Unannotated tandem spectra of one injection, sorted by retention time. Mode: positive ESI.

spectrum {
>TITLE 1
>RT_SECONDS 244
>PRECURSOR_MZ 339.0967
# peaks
mz:119.0492, h:7; mz:145.0294, h:11;
mz:147.0436, h:100; mz:148.0458, h:10;
mz:163.0399, h:26; mz:164.0419, h:7;
mz:165.0506, h:5; mz:177.0540, h:32;
mz:178.0577, h:4
}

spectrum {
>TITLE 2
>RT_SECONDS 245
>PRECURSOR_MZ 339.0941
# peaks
mz:91.0526, h:4; mz:119.0464, h:8;
mz:145.0268, h:9; mz:147.0441, h:100;
mz:148.0481, h:8; mz:163.0385, h:29;
mz:164.0411, h:7; mz:165.0535, h:3;
mz:177.0549, h:22
}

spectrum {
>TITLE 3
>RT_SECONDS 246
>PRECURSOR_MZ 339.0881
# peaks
mz:91.0535, h:4; mz:119.0505, h:11;
mz:145.0280, h:8; mz:147.0438, h:100;
mz:148.0475, h:9; mz:163.0390, h:24;
mz:164.0445, h:4; mz:165.0491, h:4;
mz:177.0553, h:10
}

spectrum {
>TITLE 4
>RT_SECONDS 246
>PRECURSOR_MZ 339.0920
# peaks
mz:91.0533, h:3; mz:119.0500, h:9;
mz:145.0292, h:3; mz:147.0438, h:100;
mz:148.0463, h:13; mz:163.0387, h:23;
mz:164.0427, h:7; mz:177.0555, h:9
}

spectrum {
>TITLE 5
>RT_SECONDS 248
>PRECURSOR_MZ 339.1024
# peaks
mz:119.0481, h:6; mz:145.0307, h:3;
mz:147.0441, h:100; mz:148.0477, h:11;
mz:163.0396, h:18; mz:177.0558, h:5
}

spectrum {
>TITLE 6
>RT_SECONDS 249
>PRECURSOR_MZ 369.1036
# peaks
mz:117.0335, h:5; mz:145.0292, h:21;
mz:149.0616, h:3; mz:167.1004, h:4;
mz:177.0547, h:100; mz:178.0539, h:17
}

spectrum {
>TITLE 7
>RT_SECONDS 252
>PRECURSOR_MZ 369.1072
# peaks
mz:117.0332, h:5; mz:145.0293, h:22;
mz:177.0545, h:100; mz:178.0583, h:10
}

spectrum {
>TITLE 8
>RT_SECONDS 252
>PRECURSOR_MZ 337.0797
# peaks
mz:95.0486, h:4; mz:117.0328, h:4;
mz:119.0484, h:8; mz:135.0443, h:7;
mz:145.0284, h:9; mz:147.0443, h:86;
mz:148.0493, h:4; mz:163.0383, h:100;
mz:164.0438, h:10; mz:177.0539, h:5
}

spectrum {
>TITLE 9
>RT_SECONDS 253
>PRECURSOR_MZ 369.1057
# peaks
mz:145.0288, h:22; mz:177.0544, h:100;
mz:178.0587, h:10
}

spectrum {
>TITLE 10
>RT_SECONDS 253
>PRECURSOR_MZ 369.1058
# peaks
mz:145.0297, h:15; mz:177.0542, h:100;
mz:178.0577, h:11
}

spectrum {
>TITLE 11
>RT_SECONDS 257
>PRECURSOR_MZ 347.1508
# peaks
mz:69.0303, h:6; mz:79.0549, h:8;
mz:81.0705, h:8; mz:85.0242, h:7;
mz:93.0697, h:13; mz:107.0837, h:5;
mz:111.0470, h:14; mz:121.0985, h:19;
mz:127.0484, h:7; mz:149.0960, h:100;
mz:150.1013, h:8; mz:167.1096, h:7;
mz:251.0836, h:5; mz:293.1370, h:8
}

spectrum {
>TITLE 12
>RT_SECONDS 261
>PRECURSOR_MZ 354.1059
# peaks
mz:89.0358, h:5; mz:145.0275, h:38;
mz:163.0389, h:73; mz:164.0388, h:5;
mz:177.0550, h:100; mz:321.0966, h:7
}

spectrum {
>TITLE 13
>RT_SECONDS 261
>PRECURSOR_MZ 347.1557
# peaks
mz:81.0356, h:6; mz:81.0679, h:32;
mz:85.0280, h:12; mz:93.0704, h:18;
mz:109.0264, h:6; mz:111.0433, h:12;
mz:121.1032, h:26; mz:125.0590, h:10;
mz:127.0391, h:9; mz:149.0960, h:100;
mz:150.1017, h:17; mz:167.1031, h:20;
mz:293.1417, h:8; mz:311.1400, h:8
}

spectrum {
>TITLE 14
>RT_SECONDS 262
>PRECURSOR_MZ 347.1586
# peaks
mz:79.0515, h:5; mz:81.0732, h:15;
mz:93.0339, h:5; mz:93.0711, h:12;
mz:109.0276, h:5; mz:111.0442, h:10;
mz:121.0993, h:25; mz:122.1023, h:6;
mz:125.0632, h:5; mz:128.0475, h:4;
mz:149.0966, h:100; mz:150.0998, h:16;
mz:167.1080, h:11; mz:293.1403, h:14
}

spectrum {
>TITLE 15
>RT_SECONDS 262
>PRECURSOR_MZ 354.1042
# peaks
mz:69.0370, h:5; mz:95.0903, h:5;
mz:117.0357, h:10; mz:145.0339, h:22;
mz:147.0470, h:8; mz:163.0404, h:77;
mz:164.0441, h:7; mz:177.0555, h:100;
mz:332.0462, h:5
}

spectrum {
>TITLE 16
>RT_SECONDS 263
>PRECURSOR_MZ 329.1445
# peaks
mz:79.0538, h:13; mz:81.0375, h:7;
mz:81.0681, h:31; mz:85.0284, h:10;
mz:91.0540, h:6; mz:93.0692, h:22;
mz:97.0307, h:7; mz:109.0268, h:11;
mz:111.0438, h:15; mz:121.0997, h:29;
mz:149.0973, h:100; mz:150.0999, h:10;
mz:167.1106, h:15; mz:235.1484, h:6
}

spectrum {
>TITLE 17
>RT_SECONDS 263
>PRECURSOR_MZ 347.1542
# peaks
mz:79.0549, h:10; mz:81.0693, h:21;
mz:85.0281, h:7; mz:93.0279, h:4;
mz:93.0696, h:7; mz:95.0847, h:3;
mz:109.0249, h:3; mz:111.0436, h:7;
mz:121.1004, h:22; mz:149.0957, h:100;
mz:150.0981, h:12; mz:167.1054, h:12;
mz:168.1141, h:4; mz:293.1452, h:7
}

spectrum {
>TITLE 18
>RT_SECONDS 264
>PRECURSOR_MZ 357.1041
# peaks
mz:81.0352, h:4; mz:117.0327, h:3;
mz:145.0273, h:21; mz:177.0542, h:100;
mz:178.0574, h:11; mz:321.0987, h:3
}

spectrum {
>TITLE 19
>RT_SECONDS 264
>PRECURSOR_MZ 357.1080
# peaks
mz:117.0342, h:3; mz:145.0276, h:18;
mz:177.0543, h:100; mz:178.0580, h:10
}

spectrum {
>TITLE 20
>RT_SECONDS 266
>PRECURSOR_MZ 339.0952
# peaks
mz:81.0342, h:7; mz:96.0515, h:6;
mz:111.0397, h:4; mz:117.0311, h:4;
mz:119.0476, h:5; mz:135.0437, h:7;
mz:145.0277, h:23; mz:146.0352, h:6;
mz:147.0486, h:11; mz:163.0400, h:100;
mz:164.0423, h:32; mz:165.0454, h:5;
mz:177.0567, h:49; mz:178.0534, h:5
}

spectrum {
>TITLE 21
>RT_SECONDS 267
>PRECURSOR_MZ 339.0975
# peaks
mz:89.0384, h:7; mz:95.0463, h:8;
mz:117.0322, h:7; mz:119.0564, h:5;
mz:135.0417, h:19; mz:136.0476, h:7;
mz:145.0282, h:30; mz:146.0307, h:6;
mz:147.0442, h:29; mz:148.0453, h:5;
mz:163.0399, h:100; mz:164.0414, h:22;
mz:177.0546, h:77; mz:178.0590, h:6
}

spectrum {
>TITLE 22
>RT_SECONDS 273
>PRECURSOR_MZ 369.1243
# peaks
mz:117.0306, h:4; mz:145.0279, h:21;
mz:177.0549, h:100; mz:178.0578, h:14
}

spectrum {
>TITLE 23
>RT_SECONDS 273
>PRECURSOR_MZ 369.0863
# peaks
mz:117.0310, h:3; mz:145.0285, h:17;
mz:177.0544, h:100; mz:178.0572, h:12
}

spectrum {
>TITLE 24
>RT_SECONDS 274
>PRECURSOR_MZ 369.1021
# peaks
mz:145.0287, h:18; mz:177.0547, h:100;
mz:178.0590, h:14
}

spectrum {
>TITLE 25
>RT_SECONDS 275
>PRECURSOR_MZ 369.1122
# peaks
mz:145.0289, h:15; mz:177.0547, h:100;
mz:178.0587, h:11
}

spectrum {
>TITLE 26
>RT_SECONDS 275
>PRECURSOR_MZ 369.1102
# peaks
mz:145.0294, h:16; mz:177.0546, h:100;
mz:178.0580, h:10
}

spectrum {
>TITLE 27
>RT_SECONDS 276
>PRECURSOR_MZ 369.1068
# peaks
mz:145.0285, h:18; mz:177.0548, h:100;
mz:178.0572, h:11
}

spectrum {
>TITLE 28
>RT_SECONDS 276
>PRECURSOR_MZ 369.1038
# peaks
mz:117.0331, h:3; mz:145.0292, h:17;
mz:177.0546, h:100; mz:178.0585, h:11
}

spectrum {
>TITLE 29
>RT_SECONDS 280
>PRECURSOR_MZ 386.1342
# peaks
mz:89.0429, h:5; mz:145.0308, h:5;
mz:177.0540, h:100; mz:178.0599, h:10;
mz:207.0635, h:16
}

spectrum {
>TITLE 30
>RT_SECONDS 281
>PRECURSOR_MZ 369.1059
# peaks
mz:145.0287, h:17; mz:177.0543, h:100;
mz:178.0576, h:11
}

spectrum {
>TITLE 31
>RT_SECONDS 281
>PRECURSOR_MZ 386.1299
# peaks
mz:145.0290, h:12; mz:149.0622, h:11;
mz:163.0470, h:4; mz:177.0546, h:100;
mz:178.0575, h:14; mz:207.0598, h:8
}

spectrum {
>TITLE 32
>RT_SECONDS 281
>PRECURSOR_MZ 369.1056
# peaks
mz:145.0290, h:18; mz:177.0549, h:100;
mz:178.0587, h:11
}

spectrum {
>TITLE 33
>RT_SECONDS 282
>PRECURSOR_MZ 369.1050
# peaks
mz:145.0284, h:18; mz:177.0541, h:100;
mz:178.0588, h:10
}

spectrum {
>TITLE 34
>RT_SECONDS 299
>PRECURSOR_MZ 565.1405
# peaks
mz:379.0845, h:49; mz:397.0898, h:34;
mz:409.0887, h:83; mz:427.0984, h:100;
mz:445.1040, h:47; mz:457.1104, h:35;
mz:469.1116, h:60; mz:475.1166, h:31;
mz:481.1122, h:36; mz:499.1240, h:46;
mz:511.1246, h:92; mz:529.1301, h:94;
mz:530.1381, h:41; mz:547.1448, h:54
}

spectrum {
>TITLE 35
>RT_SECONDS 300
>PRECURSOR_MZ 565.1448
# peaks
mz:379.0767, h:38; mz:397.0896, h:42;
mz:409.0940, h:100; mz:410.0936, h:30;
mz:427.1006, h:94; mz:445.1125, h:41;
mz:469.1146, h:32; mz:481.1095, h:32;
mz:493.1079, h:44; mz:499.1261, h:41;
mz:511.1263, h:87; mz:529.1348, h:89;
mz:547.1408, h:81; mz:548.1441, h:30
}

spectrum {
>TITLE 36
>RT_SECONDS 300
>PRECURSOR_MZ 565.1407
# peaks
mz:379.0848, h:49; mz:397.0851, h:31;
mz:409.0931, h:85; mz:427.1027, h:100;
mz:428.1078, h:35; mz:445.1077, h:52;
mz:457.1134, h:40; mz:469.1093, h:36;
mz:475.1139, h:28; mz:481.1169, h:41;
mz:499.1189, h:36; mz:511.1259, h:72;
mz:529.1328, h:81; mz:547.1439, h:56
}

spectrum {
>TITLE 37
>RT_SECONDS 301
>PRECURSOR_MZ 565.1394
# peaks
mz:379.0836, h:30; mz:391.0761, h:27;
mz:409.0912, h:92; mz:427.1035, h:100;
mz:445.1180, h:41; mz:457.1179, h:31;
mz:469.1115, h:48; mz:481.1004, h:27;
mz:493.1143, h:30; mz:499.1285, h:30;
mz:511.1227, h:78; mz:512.1232, h:27;
mz:529.1330, h:76; mz:547.1487, h:47
}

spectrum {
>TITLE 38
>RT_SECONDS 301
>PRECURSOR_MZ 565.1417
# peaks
mz:379.0787, h:41; mz:409.0910, h:83;
mz:427.1015, h:100; mz:428.1104, h:29;
mz:445.1161, h:43; mz:457.1105, h:36;
mz:469.1154, h:35; mz:481.1052, h:41;
mz:499.1273, h:43; mz:511.1197, h:84;
mz:512.1217, h:29; mz:529.1325, h:81;
mz:530.1312, h:34; mz:547.1467, h:49
}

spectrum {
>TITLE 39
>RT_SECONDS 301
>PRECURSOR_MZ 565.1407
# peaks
mz:379.0799, h:42; mz:397.0866, h:24;
mz:409.0930, h:86; mz:427.0976, h:100;
mz:428.0991, h:20; mz:445.1132, h:33;
mz:457.1086, h:24; mz:481.1122, h:34;
mz:493.1088, h:22; mz:499.1169, h:36;
mz:511.1183, h:72; mz:512.1192, h:23;
mz:529.1329, h:50; mz:547.1459, h:40
}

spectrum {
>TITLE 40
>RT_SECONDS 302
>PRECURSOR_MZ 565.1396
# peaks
mz:379.0829, h:35; mz:397.0847, h:23;
mz:409.0918, h:80; mz:427.1019, h:100;
mz:428.0978, h:22; mz:445.1122, h:29;
mz:469.1140, h:27; mz:475.1154, h:18;
mz:481.1111, h:28; mz:499.1227, h:38;
mz:511.1268, h:71; mz:529.1362, h:67;
mz:530.1387, h:22; mz:547.1479, h:40
}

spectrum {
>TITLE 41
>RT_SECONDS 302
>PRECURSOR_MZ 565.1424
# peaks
mz:355.0789, h:21; mz:379.0860, h:28;
mz:391.0829, h:24; mz:409.0934, h:74;
mz:410.0959, h:20; mz:427.0985, h:100;
mz:428.1071, h:26; mz:445.1084, h:28;
mz:457.1018, h:22; mz:481.1123, h:30;
mz:499.1236, h:28; mz:511.1239, h:64;
mz:529.1328, h:56; mz:547.1420, h:39
}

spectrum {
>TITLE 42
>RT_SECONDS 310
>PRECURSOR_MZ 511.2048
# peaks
mz:93.0751, h:7; mz:111.0428, h:8;
mz:121.1067, h:8; mz:137.0591, h:9;
mz:147.0445, h:7; mz:148.0472, h:8;
mz:149.0971, h:100; mz:150.0981, h:16;
mz:165.0603, h:11; mz:167.1078, h:21;
mz:183.0616, h:7; mz:293.1344, h:20;
mz:293.1788, h:12; mz:311.1481, h:35
}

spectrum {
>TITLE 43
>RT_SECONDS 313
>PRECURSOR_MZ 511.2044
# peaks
mz:93.0715, h:7; mz:109.0272, h:7;
mz:121.1010, h:10; mz:123.0440, h:10;
mz:147.0438, h:10; mz:149.0956, h:100;
mz:150.0989, h:14; mz:165.0574, h:13;
mz:167.1069, h:21; mz:183.1105, h:8;
mz:293.1342, h:30; mz:311.1479, h:33;
mz:312.1471, h:7; mz:313.1523, h:9
}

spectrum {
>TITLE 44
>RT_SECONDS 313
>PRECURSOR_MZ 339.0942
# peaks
mz:69.0336, h:5; mz:81.0349, h:10;
mz:85.0286, h:11; mz:117.0367, h:5;
mz:145.0303, h:33; mz:146.0322, h:5;
mz:147.0426, h:7; mz:149.0603, h:7;
mz:163.0462, h:5; mz:177.0536, h:100;
mz:178.0562, h:7; mz:196.0659, h:5
}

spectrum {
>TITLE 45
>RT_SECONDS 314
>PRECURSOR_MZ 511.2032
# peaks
mz:85.0283, h:7; mz:121.0989, h:10;
mz:123.0466, h:11; mz:145.0440, h:6;
mz:147.0456, h:13; mz:149.0960, h:100;
mz:150.0995, h:13; mz:165.0553, h:6;
mz:167.1046, h:29; mz:183.0643, h:11;
mz:293.1403, h:30; mz:309.1084, h:7;
mz:311.1465, h:25; mz:312.1590, h:7
}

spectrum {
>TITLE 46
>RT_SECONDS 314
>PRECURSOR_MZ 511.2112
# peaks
mz:69.0320, h:6; mz:93.0726, h:7;
mz:109.0298, h:7; mz:123.0433, h:6;
mz:145.0470, h:9; mz:147.0472, h:13;
mz:149.0967, h:100; mz:150.1009, h:7;
mz:165.0544, h:6; mz:167.1074, h:10;
mz:183.0641, h:8; mz:293.1396, h:29;
mz:294.1400, h:6; mz:311.1422, h:32
}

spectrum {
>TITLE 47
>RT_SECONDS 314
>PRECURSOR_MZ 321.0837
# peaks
mz:95.0508, h:8; mz:95.0780, h:5;
mz:145.0334, h:6; mz:147.0440, h:100;
mz:148.0463, h:19; mz:165.0522, h:9;
mz:166.0579, h:6; mz:177.0521, h:12
}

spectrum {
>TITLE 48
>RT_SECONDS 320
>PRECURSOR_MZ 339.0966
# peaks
mz:81.0327, h:9; mz:93.0700, h:6;
mz:99.0426, h:5; mz:109.0351, h:11;
mz:117.0344, h:9; mz:119.0448, h:5;
mz:127.0467, h:7; mz:145.0286, h:31;
mz:147.0637, h:6; mz:149.0571, h:8;
mz:173.1607, h:5; mz:177.0573, h:100;
mz:178.0603, h:12; mz:321.0987, h:5
}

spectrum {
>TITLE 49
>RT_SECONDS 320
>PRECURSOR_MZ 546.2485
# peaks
mz:81.0694, h:15; mz:123.0467, h:6;
mz:139.1074, h:6; mz:149.0968, h:100;
mz:150.1016, h:11; mz:165.0525, h:15;
mz:167.1066, h:50; mz:168.1043, h:5;
mz:183.0657, h:10; mz:293.1404, h:20;
mz:311.1508, h:52; mz:312.1504, h:11;
mz:329.1609, h:28; mz:330.1615, h:9
}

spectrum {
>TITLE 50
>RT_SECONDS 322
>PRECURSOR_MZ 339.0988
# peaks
mz:69.0346, h:8; mz:81.0344, h:10;
mz:85.0277, h:6; mz:117.0380, h:5;
mz:145.0272, h:32; mz:146.0281, h:5;
mz:147.0387, h:6; mz:148.0337, h:5;
mz:167.1110, h:4; mz:177.0562, h:100;
mz:178.0549, h:11; mz:321.0946, h:4
}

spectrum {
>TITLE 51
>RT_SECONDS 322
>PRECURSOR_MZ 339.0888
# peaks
mz:69.0345, h:6; mz:81.0347, h:15;
mz:85.0268, h:4; mz:86.0699, h:4;
mz:109.0328, h:5; mz:117.0346, h:4;
mz:137.1066, h:4; mz:145.0286, h:26;
mz:147.0493, h:5; mz:149.0644, h:6;
mz:163.0388, h:4; mz:177.0546, h:100;
mz:178.0546, h:4; mz:322.0975, h:4
}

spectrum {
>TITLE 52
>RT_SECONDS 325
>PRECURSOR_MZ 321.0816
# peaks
mz:91.0607, h:5; mz:95.0506, h:4;
mz:119.0505, h:13; mz:145.0395, h:3;
mz:147.0450, h:100; mz:148.0472, h:15;
mz:177.0639, h:3
}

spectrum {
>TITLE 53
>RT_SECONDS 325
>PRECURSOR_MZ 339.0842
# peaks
mz:69.0344, h:5; mz:73.0275, h:5;
mz:81.0334, h:16; mz:85.0280, h:5;
mz:97.0242, h:7; mz:99.0413, h:4;
mz:117.0340, h:11; mz:139.1137, h:5;
mz:145.0293, h:24; mz:146.0346, h:9;
mz:147.0425, h:5; mz:148.0603, h:4;
mz:177.0544, h:100; mz:178.0583, h:15
}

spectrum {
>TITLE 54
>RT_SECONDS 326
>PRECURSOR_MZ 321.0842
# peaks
mz:91.0540, h:3; mz:95.0482, h:6;
mz:119.0516, h:17; mz:147.0447, h:100;
mz:148.0481, h:16; mz:165.0614, h:3;
mz:177.0552, h:6
}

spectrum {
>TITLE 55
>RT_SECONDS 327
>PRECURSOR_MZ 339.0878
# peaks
mz:81.0324, h:14; mz:85.0307, h:6;
mz:99.0424, h:10; mz:117.0319, h:9;
mz:127.0426, h:6; mz:145.0290, h:27;
mz:146.0308, h:7; mz:147.0443, h:13;
mz:149.0587, h:5; mz:163.0412, h:7;
mz:177.0546, h:100; mz:178.0596, h:10;
mz:262.0899, h:4; mz:321.0980, h:10
}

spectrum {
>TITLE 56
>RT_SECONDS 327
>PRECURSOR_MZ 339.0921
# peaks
mz:69.0351, h:4; mz:81.0350, h:15;
mz:85.0259, h:7; mz:89.0370, h:5;
mz:109.0267, h:12; mz:117.0303, h:7;
mz:145.0287, h:26; mz:146.0343, h:3;
mz:147.0392, h:11; mz:149.0562, h:4;
mz:177.0530, h:100; mz:178.0581, h:10;
mz:321.1623, h:5
}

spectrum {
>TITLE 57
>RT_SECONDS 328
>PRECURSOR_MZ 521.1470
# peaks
mz:135.0444, h:4; mz:177.0562, h:100;
mz:178.0594, h:11; mz:253.1140, h:4;
mz:305.0552, h:4; mz:321.0910, h:10;
mz:339.1248, h:8; mz:469.3157, h:4
}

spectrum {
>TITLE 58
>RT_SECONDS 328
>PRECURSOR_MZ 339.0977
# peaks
mz:69.0333, h:6; mz:81.0339, h:15;
mz:85.0283, h:14; mz:90.0412, h:4;
mz:99.0436, h:7; mz:109.0266, h:7;
mz:117.0349, h:6; mz:145.0290, h:58;
mz:146.0326, h:7; mz:147.0525, h:5;
mz:147.0885, h:4; mz:177.0550, h:100;
mz:178.0576, h:15; mz:321.1186, h:3
}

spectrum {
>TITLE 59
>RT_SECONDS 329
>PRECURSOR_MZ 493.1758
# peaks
mz:121.0997, h:12; mz:123.0406, h:7;
mz:137.0806, h:8; mz:147.0855, h:9;
mz:149.0966, h:100; mz:150.0973, h:11;
mz:166.0726, h:14; mz:167.1024, h:16;
mz:183.0650, h:12; mz:293.1357, h:16;
mz:295.1251, h:10; mz:311.1485, h:37;
mz:329.1534, h:9; mz:331.1667, h:8
}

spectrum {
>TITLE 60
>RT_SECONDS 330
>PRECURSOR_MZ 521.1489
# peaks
mz:119.0454, h:4; mz:123.0449, h:5;
mz:145.0280, h:4; mz:177.0540, h:100;
mz:178.0583, h:9; mz:183.0737, h:5;
mz:321.0887, h:11; mz:323.0771, h:4;
mz:339.1125, h:16; mz:340.1071, h:5;
mz:341.0885, h:4
}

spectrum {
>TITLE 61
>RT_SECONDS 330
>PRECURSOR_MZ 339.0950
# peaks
mz:81.0349, h:11; mz:85.0282, h:7;
mz:89.0444, h:3; mz:99.0438, h:3;
mz:109.0275, h:10; mz:112.0896, h:4;
mz:127.0454, h:3; mz:145.0284, h:42;
mz:146.0321, h:4; mz:149.0613, h:5;
mz:177.0542, h:100; mz:178.0591, h:12;
mz:195.0637, h:4; mz:321.1016, h:3
}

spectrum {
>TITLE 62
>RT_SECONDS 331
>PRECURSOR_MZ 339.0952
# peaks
mz:81.0342, h:7; mz:85.0271, h:3;
mz:109.0270, h:6; mz:145.0265, h:29;
mz:146.0356, h:4; mz:177.0538, h:100;
mz:178.0574, h:13
}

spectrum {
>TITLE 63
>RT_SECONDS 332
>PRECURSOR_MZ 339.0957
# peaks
mz:69.0332, h:4; mz:81.0357, h:7;
mz:85.0288, h:8; mz:99.0434, h:5;
mz:109.0293, h:4; mz:127.0439, h:4;
mz:145.0299, h:28; mz:146.0314, h:4;
mz:177.0551, h:100; mz:178.0539, h:11;
mz:179.0568, h:4; mz:321.1011, h:4
}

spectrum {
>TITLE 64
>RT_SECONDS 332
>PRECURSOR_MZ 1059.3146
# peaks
mz:177.0536, h:100; mz:178.0574, h:10;
mz:311.1433, h:14; mz:339.1094, h:45;
mz:340.0945, h:9; mz:341.1035, h:8;
mz:357.1200, h:17; mz:485.1336, h:9;
mz:521.1678, h:15; mz:521.2312, h:10;
mz:685.2306, h:17; mz:686.2274, h:13;
mz:703.2034, h:18; mz:704.1990, h:10
}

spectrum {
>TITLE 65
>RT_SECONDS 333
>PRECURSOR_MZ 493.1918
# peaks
mz:81.0704, h:4; mz:93.0684, h:7;
mz:121.1025, h:4; mz:123.0445, h:5;
mz:147.0755, h:5; mz:149.0960, h:100;
mz:150.0988, h:7; mz:167.1051, h:27;
mz:183.0607, h:8; mz:293.1358, h:17;
mz:311.1469, h:44; mz:312.1536, h:9;
mz:313.1495, h:5; mz:329.1625, h:8
}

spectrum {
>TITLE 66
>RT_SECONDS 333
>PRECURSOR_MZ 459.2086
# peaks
mz:109.0261, h:4; mz:111.0440, h:4;
mz:121.1011, h:8; mz:131.0496, h:3;
mz:147.0452, h:10; mz:148.0455, h:4;
mz:149.0961, h:100; mz:150.1010, h:14;
mz:167.1027, h:26; mz:167.1994, h:3;
mz:293.1328, h:11; mz:311.1464, h:28;
mz:312.1538, h:5
}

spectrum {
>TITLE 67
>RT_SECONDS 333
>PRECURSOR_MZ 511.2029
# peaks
mz:79.0537, h:7; mz:81.0329, h:4;
mz:93.0693, h:10; mz:111.0429, h:4;
mz:121.1034, h:5; mz:123.0436, h:6;
mz:149.0963, h:100; mz:150.0982, h:12;
mz:165.0535, h:7; mz:167.1062, h:17;
mz:168.1131, h:5; mz:293.1365, h:24;
mz:311.1497, h:30; mz:312.1491, h:7
}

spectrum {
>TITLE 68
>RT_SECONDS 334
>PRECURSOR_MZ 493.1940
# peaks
mz:121.1002, h:12; mz:123.0449, h:9;
mz:127.0361, h:6; mz:149.0963, h:100;
mz:150.0994, h:13; mz:165.0536, h:8;
mz:167.1058, h:36; mz:285.1558, h:6;
mz:293.1410, h:19; mz:311.1484, h:50;
mz:312.1554, h:8; mz:313.1494, h:9;
mz:329.1541, h:18; mz:331.1537, h:7
}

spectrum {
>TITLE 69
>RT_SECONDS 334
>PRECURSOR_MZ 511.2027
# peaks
mz:79.0563, h:5; mz:93.0689, h:4;
mz:111.0452, h:6; mz:121.1013, h:5;
mz:123.0454, h:7; mz:127.0382, h:6;
mz:149.0961, h:100; mz:150.0998, h:11;
mz:165.0534, h:6; mz:167.1065, h:15;
mz:183.0624, h:4; mz:293.1420, h:26;
mz:311.1479, h:26; mz:312.1486, h:4
}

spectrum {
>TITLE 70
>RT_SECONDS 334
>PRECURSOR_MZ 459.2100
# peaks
mz:93.0721, h:8; mz:109.0255, h:5;
mz:121.1003, h:6; mz:127.0390, h:4;
mz:131.0800, h:4; mz:145.0492, h:4;
mz:147.0440, h:16; mz:149.0961, h:100;
mz:150.0995, h:9; mz:167.1069, h:23;
mz:293.1402, h:13; mz:309.1130, h:4;
mz:311.1497, h:23; mz:312.1529, h:4
}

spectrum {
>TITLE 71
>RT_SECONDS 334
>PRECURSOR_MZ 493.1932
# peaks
mz:111.0451, h:6; mz:121.0990, h:10;
mz:131.0708, h:5; mz:149.0953, h:100;
mz:150.1011, h:10; mz:165.0533, h:13;
mz:167.1075, h:39; mz:183.0635, h:6;
mz:285.1498, h:6; mz:293.1355, h:13;
mz:311.1497, h:59; mz:312.1536, h:11;
mz:313.1447, h:5; mz:329.1551, h:16
}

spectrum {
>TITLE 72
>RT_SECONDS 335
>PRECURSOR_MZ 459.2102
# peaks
mz:85.0343, h:4; mz:121.1006, h:5;
mz:127.0390, h:3; mz:147.0478, h:12;
mz:148.0507, h:3; mz:149.0958, h:100;
mz:150.1015, h:9; mz:167.1068, h:22;
mz:293.1357, h:9; mz:311.1488, h:30
}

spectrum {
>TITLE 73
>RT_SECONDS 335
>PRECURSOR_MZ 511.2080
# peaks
mz:93.0692, h:9; mz:121.1006, h:8;
mz:123.0435, h:7; mz:127.0393, h:5;
mz:145.0504, h:4; mz:149.0963, h:100;
mz:150.0986, h:9; mz:165.0563, h:8;
mz:167.1052, h:16; mz:293.1413, h:18;
mz:294.1432, h:5; mz:311.1496, h:31;
mz:312.1530, h:6; mz:331.1500, h:4
}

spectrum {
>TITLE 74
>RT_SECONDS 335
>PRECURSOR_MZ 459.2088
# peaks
mz:121.1004, h:7; mz:147.0448, h:12;
mz:149.0964, h:100; mz:150.1023, h:9;
mz:167.1060, h:20; mz:293.1381, h:13;
mz:311.1434, h:38; mz:312.1534, h:4
}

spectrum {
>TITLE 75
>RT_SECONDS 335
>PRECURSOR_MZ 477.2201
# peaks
mz:81.0692, h:6; mz:113.0600, h:6;
mz:121.1008, h:9; mz:127.0344, h:10;
mz:149.0960, h:100; mz:150.0998, h:8;
mz:163.0391, h:6; mz:167.1056, h:46;
mz:168.1071, h:7; mz:293.1334, h:18;
mz:311.1484, h:56; mz:312.1522, h:7;
mz:329.1588, h:19; mz:330.1567, h:5
}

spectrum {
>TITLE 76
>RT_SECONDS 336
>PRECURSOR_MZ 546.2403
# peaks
mz:81.0691, h:13; mz:111.0398, h:6;
mz:123.0428, h:12; mz:149.0969, h:100;
mz:150.0970, h:8; mz:165.0564, h:9;
mz:167.1056, h:70; mz:168.1149, h:6;
mz:183.0620, h:12; mz:293.1394, h:16;
mz:311.1488, h:59; mz:312.1453, h:14;
mz:329.1581, h:36; mz:330.1571, h:9
}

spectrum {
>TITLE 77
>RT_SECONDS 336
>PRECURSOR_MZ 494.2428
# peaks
mz:81.0695, h:6; mz:93.0700, h:6;
mz:127.0403, h:5; mz:145.0485, h:5;
mz:149.0947, h:100; mz:150.0988, h:9;
mz:165.0582, h:7; mz:167.1076, h:39;
mz:168.1068, h:6; mz:293.1409, h:9;
mz:311.1469, h:51; mz:312.1504, h:9;
mz:313.1451, h:5; mz:329.1621, h:20
}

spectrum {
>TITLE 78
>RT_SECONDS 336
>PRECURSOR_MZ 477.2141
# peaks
mz:81.0692, h:14; mz:111.0426, h:7;
mz:113.0601, h:5; mz:121.1024, h:10;
mz:127.0417, h:6; mz:149.0962, h:100;
mz:150.0981, h:7; mz:163.0394, h:11;
mz:167.1108, h:23; mz:293.1296, h:14;
mz:311.1483, h:35; mz:312.1516, h:9;
mz:329.1562, h:20; mz:330.1660, h:7
}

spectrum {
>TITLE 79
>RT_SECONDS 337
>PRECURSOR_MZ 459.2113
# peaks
mz:85.0260, h:3; mz:93.0710, h:6;
mz:113.0614, h:4; mz:121.1020, h:4;
mz:127.0360, h:3; mz:145.0529, h:4;
mz:147.0424, h:15; mz:149.0953, h:100;
mz:150.1028, h:10; mz:167.1060, h:20;
mz:293.1392, h:12; mz:311.1453, h:24;
mz:311.1887, h:7; mz:312.1505, h:6
}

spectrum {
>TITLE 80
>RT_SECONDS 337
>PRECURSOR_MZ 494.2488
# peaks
mz:81.0696, h:9; mz:121.1045, h:4;
mz:145.0472, h:6; mz:149.0964, h:100;
mz:150.0973, h:9; mz:165.0541, h:7;
mz:167.1080, h:40; mz:285.1484, h:5;
mz:293.1382, h:15; mz:311.1476, h:65;
mz:312.1504, h:14; mz:313.1536, h:7;
mz:329.1613, h:24; mz:330.1576, h:5
}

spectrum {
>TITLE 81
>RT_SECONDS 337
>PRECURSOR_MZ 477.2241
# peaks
mz:81.0698, h:18; mz:93.0719, h:7;
mz:97.0290, h:4; mz:121.1005, h:7;
mz:131.0692, h:6; mz:149.0954, h:100;
mz:150.0992, h:11; mz:163.0397, h:11;
mz:167.1076, h:31; mz:293.1359, h:10;
mz:311.1495, h:42; mz:312.1524, h:7;
mz:329.1603, h:19; mz:330.1519, h:4
}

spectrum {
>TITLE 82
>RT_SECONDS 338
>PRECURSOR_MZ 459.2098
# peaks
mz:93.0679, h:4; mz:113.0584, h:3;
mz:121.1036, h:6; mz:127.0426, h:3;
mz:147.0448, h:9; mz:149.0965, h:100;
mz:150.0981, h:13; mz:167.1059, h:21;
mz:293.1367, h:16; mz:311.1487, h:27;
mz:312.1536, h:6
}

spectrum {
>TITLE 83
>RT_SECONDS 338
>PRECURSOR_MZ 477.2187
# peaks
mz:81.0694, h:8; mz:121.0996, h:14;
mz:127.0399, h:4; mz:131.0686, h:5;
mz:149.0958, h:100; mz:150.0989, h:14;
mz:163.0386, h:17; mz:167.1070, h:32;
mz:168.1150, h:4; mz:293.1389, h:10;
mz:311.1494, h:39; mz:312.1520, h:5;
mz:329.1594, h:13; mz:330.1688, h:4
}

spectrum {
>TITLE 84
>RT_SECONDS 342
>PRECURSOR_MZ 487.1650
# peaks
mz:109.0242, h:3; mz:117.0246, h:3;
mz:177.0549, h:100; mz:178.0564, h:21;
mz:321.0939, h:9; mz:339.1051, h:18;
mz:339.1590, h:6; mz:340.1130, h:4
}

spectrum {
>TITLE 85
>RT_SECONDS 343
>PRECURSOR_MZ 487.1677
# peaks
mz:177.0546, h:100; mz:178.0597, h:10;
mz:321.0895, h:6; mz:339.1064, h:11;
mz:340.1057, h:5
}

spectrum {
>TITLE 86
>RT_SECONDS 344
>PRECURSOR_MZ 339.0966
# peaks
mz:71.0474, h:5; mz:81.0336, h:6;
mz:85.0318, h:10; mz:89.0541, h:5;
mz:99.0441, h:5; mz:109.0351, h:7;
mz:117.0329, h:13; mz:137.0579, h:4;
mz:145.0341, h:14; mz:149.0602, h:5;
mz:177.0548, h:100; mz:178.0584, h:8;
mz:195.0623, h:5
}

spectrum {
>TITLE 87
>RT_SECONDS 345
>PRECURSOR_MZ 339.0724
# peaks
mz:81.0344, h:5; mz:85.0310, h:7;
mz:89.0434, h:6; mz:109.0650, h:4;
mz:117.0334, h:6; mz:145.0296, h:39;
mz:146.0259, h:5; mz:177.0539, h:100;
mz:178.0535, h:14; mz:179.0582, h:6
}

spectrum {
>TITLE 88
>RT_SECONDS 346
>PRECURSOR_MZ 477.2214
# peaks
mz:81.0690, h:10; mz:121.0974, h:10;
mz:149.0957, h:100; mz:150.0994, h:11;
mz:163.0386, h:75; mz:167.1052, h:42;
mz:168.1022, h:8; mz:293.1379, h:20;
mz:294.1365, h:6; mz:311.1494, h:42;
mz:312.1500, h:12; mz:325.0925, h:21;
mz:326.0973, h:6; mz:329.1663, h:18
}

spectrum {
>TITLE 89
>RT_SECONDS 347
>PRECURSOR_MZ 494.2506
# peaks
mz:81.0707, h:12; mz:93.0685, h:5;
mz:121.1014, h:5; mz:131.0689, h:10;
mz:149.0963, h:100; mz:150.0995, h:13;
mz:167.1073, h:56; mz:168.1100, h:10;
mz:275.1253, h:6; mz:293.1382, h:17;
mz:311.1494, h:83; mz:312.1532, h:21;
mz:329.1613, h:32; mz:330.1664, h:6
}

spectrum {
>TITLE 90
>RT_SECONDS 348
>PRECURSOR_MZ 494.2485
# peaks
mz:81.0698, h:16; mz:121.1022, h:6;
mz:127.0393, h:5; mz:131.0679, h:5;
mz:139.1116, h:4; mz:149.0956, h:91;
mz:150.0987, h:14; mz:167.1072, h:54;
mz:293.1375, h:10; mz:311.1494, h:100;
mz:312.1500, h:16; mz:313.1480, h:4;
mz:329.1593, h:41; mz:330.1638, h:8
}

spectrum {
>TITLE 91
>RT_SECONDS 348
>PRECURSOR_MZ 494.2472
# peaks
mz:81.0672, h:9; mz:121.1014, h:6;
mz:131.0702, h:6; mz:139.1115, h:5;
mz:149.0948, h:100; mz:150.1021, h:10;
mz:167.1073, h:60; mz:168.1101, h:7;
mz:293.1371, h:11; mz:311.1498, h:79;
mz:312.1545, h:16; mz:313.1493, h:4;
mz:329.1577, h:33; mz:330.1638, h:5
}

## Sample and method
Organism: Eremophila stenophylla
Mass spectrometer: micrOTOF-Q II
Sample: setting: eremean; material: leaf extract; phylogenetic clade: h3
Project: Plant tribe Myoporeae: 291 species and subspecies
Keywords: Eremophila, Scrophulariaceae, Myoporeae, diterpenoid, serrulatane, viscidane
